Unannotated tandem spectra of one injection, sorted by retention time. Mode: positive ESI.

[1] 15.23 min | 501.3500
133.0570	20
133.0836	19
147.0007	21
162.9568	17
197.0233	19
251.0489	20
277.1497	31
277.1658	100
295.1478	19
295.1768	36
333.1797	31
460.9252	18

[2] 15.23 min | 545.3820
233.9216	46
245.1266	43
276.1779	46
284.9992	36
299.1368	34
301.1999	61
321.0947	38
337.1772	52
367.2575	34
408.9075	38
423.7896	96
459.7509	36
463.3362	45
483.2372	100
501.3959	32

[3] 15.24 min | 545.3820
104.1080	55
273.1011	58
440.2621	100
496.3234	55
500.2832	82
500.3071	67
510.7798	79

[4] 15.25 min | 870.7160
117.0929	7
517.9141	5
563.3981	5
581.2561	6
591.5344	5
616.0721	8
668.6252	5
764.5179	5
786.5761	5
802.9224	5
826.1587	5
870.7075	100

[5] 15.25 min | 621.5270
189.1320	50
359.1855	50
389.2037	100
421.1152	37
453.2396	48
513.0994	46
551.3741	37
579.4070	37

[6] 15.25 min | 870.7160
111.0866	7
216.9213	5
280.1631	5
298.2615	5
327.2844	13
386.9837	5
411.9793	10
428.3444	8
498.9924	5
587.1815	4
598.0107	4
629.3629	5
716.4458	7
732.0015	5
787.5521	5
813.2189	5
837.8278	4
870.7203	100

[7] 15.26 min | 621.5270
293.9880	58
297.0792	82
327.0274	100
352.9932	48
422.9528	50
463.3399	65
508.1808	45
599.4634	75
604.4648	100
613.4020	52

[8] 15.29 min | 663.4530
139.9217	95
307.1545	64
431.0821	50
458.3129	88
552.3290	43
607.3727	100
607.4111	48
608.3871	45
608.4022	45
636.7170	71

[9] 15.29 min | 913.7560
230.1458	8
410.1302	7
531.8655	7
660.3154	8
694.1351	11
714.9737	5
741.5893	5
754.5004	8
783.7228	5
813.2847	6
855.5566	5
886.2955	13
897.0829	10
913.7553	100

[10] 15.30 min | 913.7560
219.0298	5
303.2753	7
443.1863	4
563.3840	4
628.1807	5
629.4866	4
634.6484	5
666.2194	5
686.4743	8
694.9609	4
727.4070	5
736.3250	5
744.0316	4
771.5330	5
772.5522	5
801.4683	5
880.9166	5
883.7424	6
885.9480	4
886.5858	6
913.7589	100

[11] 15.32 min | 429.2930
184.9778	100
267.1491	69
412.1758	90

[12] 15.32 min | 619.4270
98.9832	4
159.1132	6
249.1856	6
415.1917	3
465.2430	4
528.2803	7
619.4360	100

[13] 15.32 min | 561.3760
189.0547	17
222.9277	19
233.1180	14
235.0501	19
281.0256	14
326.2109	16
356.9417	14
409.8824	39
418.3500	20
439.8125	100
447.2124	20
482.7710	15
551.6472	18

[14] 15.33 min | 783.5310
287.8791	12
439.0338	5
447.2989	7
554.3994	6
556.3541	7
556.8894	12
647.8670	7
697.4954	8
710.6649	6
715.5532	5
781.3096	5
783.5384	100

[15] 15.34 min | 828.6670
113.1309	5
345.1658	5
418.2692	6
473.3095	9
479.0046	6
571.4107	5
620.6120	7
681.4618	7
709.4604	6
712.7247	5
739.2499	6
754.5851	12
788.9871	7
812.7902	8
815.3669	7
826.5897	5
828.6729	100

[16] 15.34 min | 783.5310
179.1768	9
341.9371	22
359.1005	9
367.2224	20
454.8133	18
532.8749	15
561.9359	8
588.7946	27
614.2631	13
646.5818	13
764.5052	9
783.5296	100

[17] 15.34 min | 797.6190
134.9794	22
243.9337	29
279.2062	23
303.0744	30
311.3359	20
371.3829	24
380.2504	38
423.9476	39
463.3266	23
545.8613	24
655.4525	100
665.0721	23
709.7336	22
713.0160	20
763.6213	30

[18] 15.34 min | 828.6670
217.0828	4
324.2929	5
342.0112	4
345.1494	4
585.4177	5
597.1754	5
665.1724	4
675.3215	10
737.5145	4
742.1986	5
753.5589	4
787.5193	4
828.6730	100

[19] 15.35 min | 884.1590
157.1018	7
221.1216	5
323.0536	8
349.2170	5
389.2478	8
413.2022	8
420.0183	8
497.8129	5
571.0895	6
606.4684	8
629.3309	6
647.0222	10
671.4351	10
676.9102	5
742.7514	13
752.9608	7
795.5408	5
868.8101	7
884.1479	100

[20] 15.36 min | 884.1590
173.1550	5
177.1214	5
233.1599	5
331.2056	5
352.2179	5
444.0265	8
505.3374	4
577.5349	5
583.3890	5
598.4378	5
614.0018	4
704.1450	7
733.0981	5
737.5150	10
751.2767	9
764.5075	6
779.9974	6
807.0468	6
884.1608	100

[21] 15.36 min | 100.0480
58.0306	100
69.0351	18

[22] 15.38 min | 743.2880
192.9918	41
279.1559	26
315.9087	100
361.9274	25
408.7487	26
414.1563	26
484.9321	29
498.9871	42
515.3499	27
522.8610	30
547.3811	25
659.3064	27
660.9553	33
715.4617	32
716.4710	29
726.7792	71

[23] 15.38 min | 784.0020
243.9464	37
490.3011	100
493.9078	33
532.9604	33
539.5209	44
616.0151	37
674.4803	41
724.9609	39
784.0085	37

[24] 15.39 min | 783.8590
327.2673	28
330.2452	60
349.1361	31
394.0730	29
404.0399	29
557.4474	25
613.9169	32
675.9335	39
741.5297	25
764.5549	100
765.1543	32

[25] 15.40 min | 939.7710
243.9480	5
370.8038	4
641.4958	5
661.5823	4
717.5026	10
718.4568	4
766.0179	5
766.8189	7
772.0648	5
851.6431	4
853.9636	6
914.7278	4
939.7622	100

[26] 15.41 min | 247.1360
107.0623	10
124.0871	100
125.0789	3
125.0943	6
141.0155	8
148.0847	13
149.0980	3
219.0730	4

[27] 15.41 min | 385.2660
120.9904	70
123.0398	74
153.0962	100
177.0842	67
191.0300	89
272.1267	74
287.1269	96

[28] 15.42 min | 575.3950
226.1333	100
245.9768	21
321.1133	23
355.0626	22
357.0812	20
530.2822	22

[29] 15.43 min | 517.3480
182.9763	90
255.9484	86
288.0525	100
342.9795	95
463.2755	86
484.2733	86
499.4069	90

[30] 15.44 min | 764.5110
223.1572	14
261.0547	11
273.1373	10
381.0930	11
401.3165	11
504.1136	11
522.5055	9
670.4196	10
682.9434	9
683.9532	12
733.1682	11
751.6960	9
764.5076	100

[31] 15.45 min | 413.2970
215.0655	100
242.9882	39
243.1005	30
243.1759	73
279.1483	28
353.2751	47
365.9518	33

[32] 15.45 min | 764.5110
180.8201	7
291.1770	5
425.0358	6
509.4841	5
546.2926	9
566.0788	5
719.5547	7
727.9884	7
750.6173	5
760.8148	8
764.5159	100

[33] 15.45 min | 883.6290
101.0555	13
115.0782	10
133.0815	10
372.7292	10
497.3331	13
498.9596	17
499.9717	13
554.4825	10
619.4098	26
625.0784	10
636.5284	11
636.6014	10
687.4625	13
694.5698	13
702.1761	11
707.2242	21
798.2957	13
824.0435	11
853.6031	27
856.6059	19
879.9933	13
883.6364	100

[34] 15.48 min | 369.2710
121.0610	26
122.0354	43
135.0826	26
149.0964	29
176.1010	43
193.0808	28
237.1118	29
257.1676	100
277.1741	41
309.1640	29
325.0584	53
329.0753	34

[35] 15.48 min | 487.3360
143.0131	40
195.0993	44
254.8574	54
270.1406	40
276.2123	40
277.9252	48
319.1408	64
337.1138	100
359.1483	62
391.3932	36
403.0236	38

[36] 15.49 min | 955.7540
278.1129	6
280.1797	8
435.2514	6
737.5465	5
782.6016	5
791.5257	8
820.9616	5
903.6619	5
914.9887	6
955.7645	100

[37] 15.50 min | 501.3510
79.0610	14
178.0895	12
265.0956	12
272.1269	14
273.0967	12
277.1649	29
295.1754	100
319.1400	15
339.1462	12
350.1941	12
417.0535	19
437.2612	12
439.1914	12
483.2711	13
494.9604	12

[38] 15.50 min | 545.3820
165.0126	92
173.0508	49
256.0491	87
262.9850	73
265.1138	76
275.0785	81
277.0958	73
279.0912	92
289.0690	65
291.2222	57
346.8508	51
372.9967	57
373.0796	62
402.1335	76
426.2106	100

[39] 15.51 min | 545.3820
216.9927	49
281.1784	71
283.0817	35
303.0525	69
393.0151	41
464.9533	37
499.4680	100
517.3154	59

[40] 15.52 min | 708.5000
126.9718	7
226.9565	9
255.1569	4
333.1657	5
345.1484	4
387.9554	9
400.0036	6
417.8512	5
495.2786	17
551.3114	11
551.3278	15
557.3775	12
607.3734	21
607.3961	31
608.3961	29
610.5133	15
654.1505	6
663.4508	100
663.4721	41
664.4521	42
664.4759	22
665.4572	10
688.4205	5
708.4902	14

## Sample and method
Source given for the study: cover crops
Preparation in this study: Root exudates analyzed by UPLC coupled to Xevo G2-XS Q-TOF mass spectrometer in fast DDA mode.
Material: root exudate
Project: CoverCrop RootExudates LCMS/MS DDA
Tags: cover crops
